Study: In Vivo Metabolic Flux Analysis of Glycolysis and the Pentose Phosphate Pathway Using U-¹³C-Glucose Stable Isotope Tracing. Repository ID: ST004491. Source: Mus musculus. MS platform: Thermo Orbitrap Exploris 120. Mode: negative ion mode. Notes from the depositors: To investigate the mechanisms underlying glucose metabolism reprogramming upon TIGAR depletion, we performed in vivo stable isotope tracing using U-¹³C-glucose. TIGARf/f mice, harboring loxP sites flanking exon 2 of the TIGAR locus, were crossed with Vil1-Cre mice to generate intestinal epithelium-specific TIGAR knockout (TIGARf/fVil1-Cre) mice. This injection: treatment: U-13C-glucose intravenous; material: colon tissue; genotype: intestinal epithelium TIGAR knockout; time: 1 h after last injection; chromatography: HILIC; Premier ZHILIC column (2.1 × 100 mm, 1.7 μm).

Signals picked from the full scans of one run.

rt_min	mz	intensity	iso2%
1.97	173.009	4.6e5	-
1.97	306.083	9.9e5	-
1.97	134.895	4.9e5	-
1.97	322.061	4.7e5	-
1.97	249.049	3.7e5	-
1.97	411.141	3.7e5	-
1.97	351.133	3.5e5	-
1.98	147.045	1.3e6	-
1.98	150.042	2.3e5	-
1.98	134.895	5.1e5	-
1.98	158.939	2.6e5	-
1.99	249.007	2.9e5	-
1.99	85.004	5.0e5	-
2.00	116.929	8.1e5	-
2.01	112.052	3.6e5	-
2.01	150.042	3.5e5	-
2.01	158.939	2.7e5	-
2.02	146.966	7.9e5	-
2.02	103.040	7.1e5	-
2.02	170.833	2.3e5	-
2.02	194.906	3.7e5	-
2.03	116.929	7.9e5	-
2.04	170.833	3.1e5	49
2.04	209.949	2.4e5	16
2.05	142.999	3.2e5	-
2.06	112.052	3.3e5	-
2.06	73.030	2.1e5	-
2.06	130.087	1.8e6	-
2.06	117.019	2.6e5	-
2.07	89.024	5.3e5	-
2.07	221.030	2.3e5	-
2.08	173.009	8.0e5	-
2.08	172.958	2.7e5	-
2.08	141.017	6.9e5	-
2.08	154.947	3.7e5	-
2.09	103.040	1.6e6	-
2.09	99.009	4.9e5	-
2.09	112.988	2.7e5	-
2.09	134.047	2.2e5	-
2.10	293.208	6.3e5	-
2.10	304.104	5.1e5	-
2.10	398.266	4.5e5	-
2.10	168.989	2.7e5	-
2.10	196.994	2.4e5	-
2.10	242.104	2.3e5	-
2.10	212.090	1.3e6	-
2.10	89.024	8.5e5	-
2.10	296.183	5.6e5	-
2.10	112.052	4.0e5	-
2.10	307.047	3.9e5	-
2.10	129.019	3.9e5	-
2.10	222.135	3.8e5	-
2.10	190.036	3.4e5	-
2.10	112.988	3.1e5	-
2.10	73.030	2.7e5	-
2.10	449.194	2.4e5	-
2.10	283.164	1.7e6	-
2.10	142.999	1.4e6	-
2.10	85.004	5.9e5	-
2.10	253.145	3.3e5	-
2.10	179.056	2.4e5	-
2.10	228.064	2.2e5	-
2.11	343.172	8.6e5	12
2.11	288.077	7.6e5	-
2.11	231.135	5.9e5	-
2.11	299.138	5.6e5	-
2.11	359.150	3.5e5	-
2.11	71.014	3.3e5	-
2.11	297.193	2.8e5	-
2.11	354.102	2.5e5	-
2.11	272.099	1.7e6	15
2.11	173.009	7.9e5	-
2.11	209.155	5.9e5	-
2.11	215.065	5.2e5	-
2.11	378.121	3.9e5	-
2.11	112.986	2.2e5	-
2.12	183.041	2.4e5	-
2.12	153.031	1.5e6	-
2.12	163.061	4.1e5	-
2.13	293.176	3.2e5	-
2.14	131.091	6.7e5	-
2.14	166.018	2.3e5	-
2.14	146.966	2.1e5	-
2.14	164.072	5.9e5	-
2.15	163.061	1.2e6	-
2.15	217.003	1.6e6	-
2.15	223.082	7.0e5	-
2.16	166.018	5.2e5	4
2.16	199.038	3.0e5	9
2.16	228.993	2.3e5	-
2.16	262.986	2.2e5	-
2.17	142.999	4.7e5	-
2.17	189.034	4.6e5	-
2.18	155.046	3.2e5	-
2.18	144.866	3.2e5	-
2.19	170.833	4.6e5	-
2.19	142.999	4.5e5	-
2.20	146.966	1.5e6	-
2.20	209.949	6.4e5	14
2.20	254.015	3.6e5	-
2.20	144.866	3.6e5	-
2.20	163.840	3.5e5	-
2.20	168.836	3.4e5	-
2.20	172.830	2.4e5	46
2.20	243.899	2.3e5	-
2.20	142.999	4.2e5	-
2.20	190.859	2.9e5	-
2.20	146.863	2.7e5	-
2.21	112.052	3.5e5	-
2.21	165.837	3.2e5	-
2.21	144.866	3.3e5	-
2.22	243.018	4.6e5	-
2.22	112.040	2.7e5	-
2.23	190.018	4.2e5	-
2.23	242.078	1.1e6	-
2.23	132.013	4.7e5	-
2.23	274.024	2.9e5	-
2.23	109.041	2.1e5	-
2.26	168.014	3.4e5	-
2.27	250.996	4.5e5	-
2.27	116.929	8.5e5	-
2.27	146.966	8.0e5	-
2.27	158.939	3.0e5	-
2.28	134.895	8.8e5	-
2.28	85.004	4.0e5	-
2.28	272.099	1.0e6	17
2.28	194.906	3.6e5	-
2.28	136.892	2.9e5	-
2.28	416.168	2.7e5	15
2.28	285.086	2.6e5	-
2.28	168.989	2.3e5	-
2.28	157.014	2.3e5	-
2.29	112.052	3.7e5	-
2.29	212.090	3.0e5	-
2.29	345.094	2.8e5	19
2.29	196.028	2.7e5	-
2.29	343.172	2.6e5	15
2.29	241.038	2.5e5	-
2.29	288.077	3.1e5	-
2.30	131.091	6.7e5	-
2.31	196.029	6.2e5	5
2.31	85.004	4.3e5	-
2.32	112.052	3.8e5	-
2.33	116.929	1.0e6	-
2.33	111.020	2.7e5	-
2.33	114.031	5.9e5	-
2.33	97.004	5.6e5	-
2.34	217.035	5.4e5	-
2.34	71.014	4.6e5	-
2.34	111.020	3.1e5	-
2.34	175.025	2.9e5	-
2.34	194.906	2.7e5	-
2.36	127.999	2.2e5	-
2.37	134.895	5.7e5	-
2.38	146.966	8.9e5	-
2.38	154.947	2.3e5	-
2.38	256.059	3.2e5	34
2.39	170.833	3.9e5	-
2.39	119.947	2.6e5	-
2.40	217.003	1.4e6	-
2.40	194.906	3.6e5	-
2.40	359.015	2.4e5	-
2.41	170.833	4.2e5	-
2.41	283.029	2.5e5	-
2.42	141.017	6.7e5	-
2.42	168.836	2.5e5	-
2.42	203.023	7.1e5	-
2.42	85.004	4.5e5	-
2.42	134.895	5.8e5	-
2.43	85.029	6.8e5	-
2.44	294.993	3.8e5	-
2.44	145.051	3.7e5	9
2.44	337.040	3.0e5	-
2.44	273.942	2.4e5	-
2.45	99.009	5.6e5	-
2.46	85.029	1.2e6	-
2.46	141.017	6.6e5	-
2.46	128.035	3.6e5	-
2.46	134.895	3.3e5	-
2.46	176.981	2.3e5	50
2.46	258.075	1.4e6	32
2.46	235.974	5.8e5	-
2.46	142.999	3.8e5	-
2.47	222.098	1.8e6	-
2.47	285.094	3.3e5	14
2.47	364.087	2.5e5	-
2.47	148.044	4.0e5	-
2.47	88.040	3.0e5	-
2.48	112.052	4.1e5	-
2.48	153.002	5.4e5	-
2.48	233.993	3.2e5	-
2.49	106.981	1.9e6	-
2.49	202.079	4.9e5	-
2.49	85.029	4.8e5	-
2.49	203.087	2.9e5	-
2.49	79.957	1.0e6	-
2.49	80.965	4.4e5	-
2.49	342.968	3.3e5	-
2.49	152.999	2.5e5	-
2.50	130.087	8.0e5	-
